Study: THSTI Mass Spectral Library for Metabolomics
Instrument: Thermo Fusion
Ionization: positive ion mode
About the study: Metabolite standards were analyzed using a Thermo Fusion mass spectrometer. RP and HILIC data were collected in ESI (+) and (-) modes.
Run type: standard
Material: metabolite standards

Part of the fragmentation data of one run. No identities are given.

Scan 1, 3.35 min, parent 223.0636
            Ion m/z  Relative intensity
           209.0130                 100
           183.1733                  68
           175.1911                  65
           144.0003                  61
            68.0926                  57

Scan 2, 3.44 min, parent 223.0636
            Ion m/z  Relative intensity
           209.0129                 100
           145.8753                  28
           118.9323                  35
            88.1241                  27
            75.9435                  30
            64.0874                  29
            57.0820                  25

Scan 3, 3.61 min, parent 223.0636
            Ion m/z  Relative intensity
           209.0119                 100
           195.8419                  43
           124.0012                  35
           118.9193                  36
           113.9849                  44
           108.9178                  41
            88.9302                  38
            55.9256                  34

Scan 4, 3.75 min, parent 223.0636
            Ion m/z  Relative intensity
           209.0135                 100
           190.1540                  51
           116.9811                  50
            76.9344                  50
            50.9089                  46

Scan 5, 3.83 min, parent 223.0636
            Ion m/z  Relative intensity
           209.0134                  27
           173.5249                 100
           158.2735                  16
           131.9877                  20
            89.8990                  16
            63.4628                  15
            60.2420                  19
            59.1800                  16
            57.6601                  18

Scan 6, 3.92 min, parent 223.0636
            Ion m/z  Relative intensity
           211.1126                  73
           209.0128                 100
           206.8952                  76
           160.0677                  75
           159.0254                  76
           131.9874                  82
            65.0916                  64

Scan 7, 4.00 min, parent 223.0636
            Ion m/z  Relative intensity
           173.5228                 100
           136.6354                  11
           134.5608                  12
           131.3222                  11
           111.1573                  11
            72.3897                  10
            72.0623                  12
            70.7688                  10
            64.6901                  12
            63.0135                  11
            57.3092                  10
            54.5648                  10

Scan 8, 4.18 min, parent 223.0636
            Ion m/z  Relative intensity
           209.0126                 100
           197.1173                  51
           137.0443                  57
           123.1042                  58
           118.0935                  58
            86.1076                  51

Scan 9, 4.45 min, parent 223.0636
            Ion m/z  Relative intensity
           220.8333                  93
           193.1511                 100
           182.0737                  81
           149.9177                  91
           138.1335                  97
           129.9273                  93
            91.0580                  81
            73.9770                  87

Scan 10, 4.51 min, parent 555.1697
            Ion m/z  Relative intensity
           290.0833                   6
           289.0795                 100
           289.0536                   3
           271.0688                   5
           152.0320                   5
           120.0445                  17

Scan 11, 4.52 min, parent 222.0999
            Ion m/z  Relative intensity
           154.0361                   3
           142.1032                   3
           131.9877                  19
           120.0445                 100
            91.9561                   3

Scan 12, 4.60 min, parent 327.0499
            Ion m/z  Relative intensity
           229.0136                   8
           219.0289                  35
           211.0042                   5
           201.0184                 100
           183.0077                  21
           143.0021                   4
           128.9870                   8
           110.9762                   6
            84.9599                  19

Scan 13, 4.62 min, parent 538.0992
            Ion m/z  Relative intensity
           325.0180                   4
           324.0152                 100
           307.0125                  56
           306.0044                  34
           296.0074                   7
           284.0087                   4
           277.9987                   4
           270.9988                   4
           269.9933                  65
           265.9985                  78
           252.9906                  15
           251.9827                  15
           239.9830                   4
           235.0039                  21
           233.9934                  12
           216.9909                   6
           215.9829                  12
           209.9722                   4
           199.9879                  17
           198.9803                   4
           157.9664                   5
           127.0504                   5

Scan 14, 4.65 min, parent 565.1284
            Ion m/z  Relative intensity
           346.1161                   3
           297.0445                   3
           287.0616                 100
           265.0799                  27
            87.9777                  10
            80.9486                  83

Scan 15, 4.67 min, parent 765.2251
            Ion m/z  Relative intensity
           464.9510                   6
           407.0913                  22
           327.1562                   6
           309.0502                  73
           291.0403                 100
           201.0189                  10
           138.0191                   6
            64.9363                   6
            61.9926                   6

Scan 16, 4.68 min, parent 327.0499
            Ion m/z  Relative intensity
           229.0152                   9
           219.0290                  30
           211.0038                   7
           201.0184                 100
           183.0077                  20
           128.9872                  10
           110.9763                   8
            98.9848                   4
            84.9605                  23

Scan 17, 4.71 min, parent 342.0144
            Ion m/z  Relative intensity
           243.9789                  57
           228.0459                  46
           216.9927                  74
           199.9890                 100

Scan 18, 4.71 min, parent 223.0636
            Ion m/z  Relative intensity
           201.0949                  47
           164.9206                  50
           131.9874                 100
            89.8725                  40
            80.9898                  44

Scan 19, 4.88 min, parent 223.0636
            Ion m/z  Relative intensity
           209.0126                  14
           173.5255                 100
           120.1579                  12
            88.9923                  11
            85.4949                  12
            81.7397                  12
            69.5671                  10
            58.6591                  12
            55.1919                  11
            54.4701                  10
            54.4264                  12

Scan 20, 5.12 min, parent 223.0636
            Ion m/z  Relative intensity
           217.3815                   7
           209.0140                   8
           201.5580                   7
           173.5220                 100
           159.4257                   7
           142.6805                   6
           133.1948                   7
           123.2564                   9
           116.7478                   9
           109.2266                   7
           103.7899                   7
            98.7643                   7
            95.4831                   7
            92.1387                   7
            89.9862                   8

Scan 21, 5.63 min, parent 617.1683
            Ion m/z  Relative intensity
           447.6837                   4
           379.0578                   4
           321.0836                   4
           320.0788                 100
           199.9022                   3
           153.9553                   3

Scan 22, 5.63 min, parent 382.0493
            Ion m/z  Relative intensity
           362.2046                   6
           326.1384                   6
           238.0270                  28
           237.0120                   8
           220.0144                  79
           219.0016                  36
           210.0314                  26
           200.9907                   8
           198.9782                   6
           192.0195                  49
           189.0079                   6
           170.9978                   9
           155.8031                   6
           110.9760                  10
           105.8821                   6
            93.9518                   6
            84.9599                 100

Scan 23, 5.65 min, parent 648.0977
            Ion m/z  Relative intensity
           487.0737                  19
           462.3697                  19
           452.0348                  25
           424.0406                  64
           352.0190                 100
           351.0103                  23
           343.0491                  26
           325.0382                  89
           322.0082                  23
           304.0150                  91
           303.0075                  74
           294.9836                  25
           293.0048                  29
           289.9994                  98
           265.9817                  60
           262.0045                  87
           250.0035                  27
           248.9959                  74
           237.9863                  79
           235.9884                  19
           207.9926                  18
           136.0626                  31

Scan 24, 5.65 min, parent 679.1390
            Ion m/z  Relative intensity
           548.0269                   5
           382.0496                  86
           376.6505                   5
           354.0551                   6
           336.0454                   7
           265.0075                  25
           246.9960                  11
           238.0268                  39
           237.0124                  11
           236.1717                   6
           227.0581                   6
           220.0142                 100
           219.0000                  57
           200.9911                  22
           192.0208                  10
           182.0274                   5
           170.9975                   6
           136.0626                  21
            84.9602                   9

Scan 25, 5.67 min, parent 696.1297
            Ion m/z  Relative intensity
           399.0413                  32
           392.1424                  19
           318.9395                  20
           311.7697                  21
           255.0167                  41
           237.0060                  40
           226.0501                  20
           219.0016                  29
           136.0628                 100
           136.0573                  22
           134.8510                  27
           133.8867                  20
           114.1447                  21
            98.0647                  18
            51.9463                  23

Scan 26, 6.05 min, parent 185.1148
            Ion m/z  Relative intensity
           134.1702                  26
           120.0099                  24
           116.9729                 100
           111.9617                  25
            71.0525                  25
            61.9799                  28
            61.0402                  28
            50.9237                  29

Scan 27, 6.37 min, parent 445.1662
            Ion m/z  Relative intensity
           179.0768                  10
           178.0724                 100
           120.0453                  15

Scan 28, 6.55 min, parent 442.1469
            Ion m/z  Relative intensity
           413.2026                   5
           385.1228                   7
           295.0938                 100
           216.8030                   7
           176.0573                   6
           137.1228                   5
           120.0455                  24
            57.0371                   5

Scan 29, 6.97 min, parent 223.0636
            Ion m/z  Relative intensity
           165.0314                 100
           149.0242                  96
           131.9683                  93
           100.0630                  83
            91.0541                  95
            80.0640                  87
            77.0348                  92

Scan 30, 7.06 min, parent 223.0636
            Ion m/z  Relative intensity
           199.8897                  88
           149.0242                 100
           129.0994                  87
            83.9753                  95
            75.0189                  87
            59.9807                  92

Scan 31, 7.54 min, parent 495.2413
            Ion m/z  Relative intensity
           495.2421                 100
           437.2365                  50
           272.1636                   6
           265.7396                   5
           212.0647                   5
           203.2338                   6
           172.8513                   5
           165.8684                   6
            80.9167                   6
            71.9579                   5

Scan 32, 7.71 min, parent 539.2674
            Ion m/z  Relative intensity
           539.2677                 100
           481.2656                  25
           340.8945                   5
           324.3786                   6
           316.3806                   5
           269.1818                   5
           167.1675                   6
           110.8668                   5
            66.0492                   5

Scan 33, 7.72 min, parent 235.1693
            Ion m/z  Relative intensity
           235.1713                  68
           179.1076                 100
           163.8037                  52
           133.9548                  50
           117.1337                  50
            84.9603                  88

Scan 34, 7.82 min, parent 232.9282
            Ion m/z  Relative intensity
           225.7625                  42
           222.9969                  43
           120.0093                  43
           104.0501                  41
            84.9603                 100
            59.8988                  42

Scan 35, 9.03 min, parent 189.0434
            Ion m/z  Relative intensity
           173.5260                  40
           173.5170                  13
           151.0405                   5
            84.9604                 100
            83.4949                   6
            75.1310                   5
            73.4207                   6
            63.8583                   6

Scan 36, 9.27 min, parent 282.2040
            Ion m/z  Relative intensity
           250.1779                 100
           211.1372                   4
           134.0975                  13

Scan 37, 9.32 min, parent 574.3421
            Ion m/z  Relative intensity
           301.0754                  49
           297.2612                   7
           296.2561                 100

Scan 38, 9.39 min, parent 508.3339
            Ion m/z  Relative intensity
           428.0362                   5
           377.2701                   5
           374.3613                   4
           279.0933                  40
           230.2476                 100
           158.9652                   5
           150.8555                   4
           133.0089                   5
           116.1127                   4
            90.9773                  16

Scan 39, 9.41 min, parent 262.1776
            Ion m/z  Relative intensity
           245.8945                   9
           237.0133                   9
           211.7924                  10
           192.9117                  22
           174.9007                  27
           138.8349                   9
            84.9605                 100
            61.8903                   8

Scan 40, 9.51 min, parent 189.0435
            Ion m/z  Relative intensity
           113.1076                   5
           113.1028                   5
           112.0311                   5
            98.0636                   5
            92.9501                   5
            86.1054                   5
            84.9600                 100

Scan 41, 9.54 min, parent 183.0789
            Ion m/z  Relative intensity
           166.9859                  26
           105.0337                 100
           104.9642                   3
            95.0500                  25
            90.9484                   9
            85.9636                   3
            84.9604                  18

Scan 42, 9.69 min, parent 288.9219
            Ion m/z  Relative intensity
           280.4935                   4
           265.1598                   4
           259.7911                   4
           173.5289                  11
           173.5199                  49
           151.2485                   4
           130.2515                   4
            92.2670                   3
            90.9769                 100
            77.6900                   3
            70.1332                   3
            67.6068                   4
            61.3963                   3
            59.0985                   3
            56.2095                   3

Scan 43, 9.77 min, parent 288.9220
            Ion m/z  Relative intensity
           242.2479                  28
           161.8661                   3
           120.0662                   5
            90.9769                  85
            88.0764                 100

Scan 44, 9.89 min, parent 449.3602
            Ion m/z  Relative intensity
           449.3645                 100
           384.0949                  17
           356.8234                  17
           274.1049                  19
           263.0835                  19
            90.9771                  30
            75.0472                  17

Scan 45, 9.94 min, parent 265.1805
            Ion m/z  Relative intensity
           265.1822                 100
           223.8100                  23
           129.0522                  19
            84.9604                  45

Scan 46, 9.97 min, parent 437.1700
            Ion m/z  Relative intensity
           437.1729                 100
           303.1218                  11
           260.8331                   5
           220.9363                   7
           124.8367                   6
            92.9203                   5
            90.9774                  22

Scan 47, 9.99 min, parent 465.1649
            Ion m/z  Relative intensity
           465.1650                 100
           384.8426                   4
           384.8162                   3
           283.9102                   4
           181.8489                   3
           110.0201                   3
            94.9606                   3
            86.9330                   3

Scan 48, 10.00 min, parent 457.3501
            Ion m/z  Relative intensity
           457.3499                 100
           274.2974                   2
           105.9179                   2
            84.0422                   3
            60.0372                   3

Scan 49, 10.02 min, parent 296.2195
            Ion m/z  Relative intensity
           201.8661                  58
           138.8533                  51
           107.0498                  65
            84.9604                 100
            56.9023                  45

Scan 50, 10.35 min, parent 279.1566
            Ion m/z  Relative intensity
           232.9298                   7
           219.0570                  49
           204.9343                   7
           201.0479                   9
           176.9399                  11
           158.9278                  15
           149.0234                 100
            84.9604                  17
            80.9484                   4

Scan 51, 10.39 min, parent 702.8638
            Ion m/z  Relative intensity
           516.1156                   5
           401.1389                   5
           350.8938                   6
           282.9089                   5
           245.0896                   5
           242.2641                   5
           226.9517                 100
           220.9357                   6
           158.9641                  59
           123.9139                   5
            90.9774                  34

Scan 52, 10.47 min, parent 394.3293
            Ion m/z  Relative intensity
           300.1900                  80
           282.8762                  97
           258.2032                  74
           245.0396                  93
           226.7943                  81
           128.8709                  93
            80.0518                 100

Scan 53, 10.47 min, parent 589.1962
            Ion m/z  Relative intensity
           589.1960                 100
           474.9799                   9
           385.8992                  10
           298.1995                  10
           288.9228                  10
           231.7903                   8
           214.2107                   8
            90.9773                  32
            83.1158                   8

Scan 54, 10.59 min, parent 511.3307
            Ion m/z  Relative intensity
           361.1925                   9
           357.1974                   5
           344.1851                   4
           343.1793                  85
           325.1689                  20
           221.0336                  24
           220.9363                   5
           217.0396                   4
           203.0228                 100
           185.0136                  31
            90.9775                  11

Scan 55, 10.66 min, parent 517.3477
            Ion m/z  Relative intensity
           450.3658                   8
           449.3606                 100
           385.3390                   3
           385.3089                   4
           371.7736                   4
           309.2052                   8
           195.8013                   4
           185.9154                   4
           158.9657                   5
            90.9774                  21
            61.9691                   3

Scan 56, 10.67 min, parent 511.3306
            Ion m/z  Relative intensity
           361.1900                  10
           357.1958                   6
           344.1827                   6
           343.1795                  86
           325.1687                  26
           221.0334                  34
           217.0387                   9
           203.0229                 100
           185.0123                  37
            90.9769                   6

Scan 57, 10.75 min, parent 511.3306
            Ion m/z  Relative intensity
           361.1903                  12
           357.1956                   5
           344.1836                   7
           343.1793                  81
           325.1686                  21
           221.0333                  29
           217.0386                   5
           203.0228                 100
           185.0122                  33
            90.9768                   4

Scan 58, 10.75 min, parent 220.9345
            Ion m/z  Relative intensity
           157.1911                  10
           156.1366                  10
            90.9774                 100
            84.9604                  52
            81.0554                  11
            61.0156                  12

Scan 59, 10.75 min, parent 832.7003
            Ion m/z  Relative intensity
           449.3634                   7
           406.3291                  53
           361.3302                   8
           360.3239                 100
           288.9221                  29
           220.9361                  10
            90.9773                   6

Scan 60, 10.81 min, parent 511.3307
            Ion m/z  Relative intensity
           361.1905                  10
           357.1949                   6
           344.1825                   7
           343.1793                  84
           325.1690                  22
           221.0335                  30
           217.0385                   8
           203.0228                 100
           185.0123                  32
           167.0018                   3
            90.9769                   5
